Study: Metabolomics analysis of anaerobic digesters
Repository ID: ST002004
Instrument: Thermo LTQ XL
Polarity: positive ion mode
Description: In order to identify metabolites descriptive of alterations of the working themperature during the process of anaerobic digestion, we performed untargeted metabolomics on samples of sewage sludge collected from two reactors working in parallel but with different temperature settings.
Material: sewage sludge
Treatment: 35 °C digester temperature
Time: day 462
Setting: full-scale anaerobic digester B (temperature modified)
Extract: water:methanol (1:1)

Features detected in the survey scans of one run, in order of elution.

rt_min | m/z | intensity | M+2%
11.44 | 611.356 | 1.0e4 | -
11.46 | 325.073 | 7.3e4 | -
11.46 | 326.067 | 6.7e4 | -
11.46 | 595.197 | 2.7e4 | -
11.46 | 451.150 | 2.4e4 | -
11.46 | 213.090 | 1.6e4 | -
11.46 | 194.620 | 1.2e4 | -
11.47 | 382.028 | 1.7e4 | -
11.47 | 348.049 | 8.0e3 | -
11.49 | 203.972 | 1.9e4 | -
11.49 | 391.103 | 1.8e4 | -
11.49 | 435.250 | 1.0e4 | -
11.50 | 268.097 | 5.5e4 | -
11.50 | 78.955 | 1.7e4 | -
11.52 | 286.106 | 2.7e4 | -
11.52 | 247.129 | 1.4e4 | -
11.53 | 284.972 | 3.3e5 | -
11.53 | 64.015 | 7.2e4 | -
11.53 | 325.073 | 6.2e4 | -
11.53 | 289.112 | 1.7e4 | -
11.53 | 164.113 | 1.2e4 | -
11.55 | 426.987 | 3.3e4 | -
11.55 | 308.105 | 2.3e4 | -
11.55 | 242.962 | 1.7e4 | -
11.55 | 308.934 | 1.4e4 | -
11.56 | 286.120 | 3.8e4 | -
11.56 | 142.938 | 3.0e4 | -
11.56 | 260.928 | 2.6e4 | -
11.56 | 194.117 | 1.0e4 | -
11.58 | 106.045 | 1.1e4 | -
11.60 | 144.927 | 2.0e4 | -
11.62 | 136.940 | 2.8e5 | -
11.62 | 292.959 | 1.4e4 | -
11.62 | 610.178 | 1.2e4 | -
11.63 | 82.026 | 3.3e4 | -
11.63 | 106.996 | 9.0e3 | -
11.65 | 60.044 | 4.3e5 | -
11.65 | 332.074 | 2.2e4 | -
11.65 | 64.030 | 1.5e4 | -
11.65 | 146.094 | 1.4e4 | -
11.65 | 158.012 | 1.4e4 | -
11.65 | 286.099 | 1.4e4 | -
11.66 | 165.109 | 3.4e4 | -
11.66 | 105.110 | 2.2e4 | -
11.66 | 112.895 | 1.1e4 | -
11.68 | 105.007 | 1.3e4 | -
11.68 | 308.079 | 1.0e4 | -
11.69 | 325.073 | 6.3e4 | -
11.69 | 302.944 | 9.7e3 | -
11.71 | 308.087 | 2.2e4 | -
11.71 | 120.968 | 1.9e4 | -
11.71 | 226.988 | 1.8e4 | -
11.71 | 164.107 | 1.4e4 | -
11.71 | 341.024 | 7.9e3 | -
11.72 | 216.063 | 2.0e4 | -
11.72 | 76.503 | 9.4e3 | -
11.74 | 218.943 | 1.1e5 | -
11.74 | 360.958 | 3.3e4 | -
11.74 | 382.949 | 2.5e4 | -
11.74 | 276.902 | 1.1e4 | -
11.75 | 346.051 | 9.0e4 | -
11.75 | 80.948 | 5.9e4 | -
11.75 | 122.945 | 1.6e4 | -
11.75 | 510.056 | 1.2e4 | -
11.77 | 82.026 | 2.5e4 | -
11.77 | 324.076 | 1.6e4 | -
11.77 | 214.083 | 9.3e3 | -
11.78 | 122.964 | 6.8e4 | -
11.78 | 79.991 | 1.9e4 | -
11.78 | 104.997 | 1.8e4 | -
11.78 | 59.061 | 1.5e4 | -
11.78 | 262.925 | 1.0e4 | -
11.78 | 442.962 | 8.8e3 | -
11.80 | 300.946 | 4.6e4 | -
11.80 | 148.060 | 2.9e4 | -
11.80 | 404.010 | 8.5e3 | -
11.81 | 101.071 | 2.0e4 | -
11.81 | 77.071 | 1.3e4 | -
11.81 | 104.976 | 1.0e4 | -
11.83 | 192.141 | 6.6e4 | -
11.83 | 144.927 | 1.8e4 | -
11.83 | 104.996 | 1.0e4 | -
11.83 | 151.096 | 8.9e3 | -
11.84 | 180.987 | 5.8e4 | -
11.84 | 286.121 | 3.5e4 | -
11.84 | 286.106 | 2.6e4 | -
11.84 | 114.893 | 1.3e4 | -
11.84 | 176.102 | 1.2e4 | -
11.84 | 327.070 | 1.1e4 | -
11.85 | 104.990 | 4.1e4 | -
11.85 | 435.251 | 1.2e4 | -
11.88 | 195.079 | 1.9e5 | -
11.88 | 325.073 | 1.0e5 | -
11.88 | 268.097 | 3.8e4 | -
11.88 | 286.105 | 3.2e4 | -
11.88 | 212.106 | 2.7e4 | -
11.90 | 217.061 | 6.8e4 | -
11.90 | 138.938 | 5.4e4 | -
11.90 | 218.033 | 3.2e4 | -
11.90 | 220.941 | 2.6e4 | -
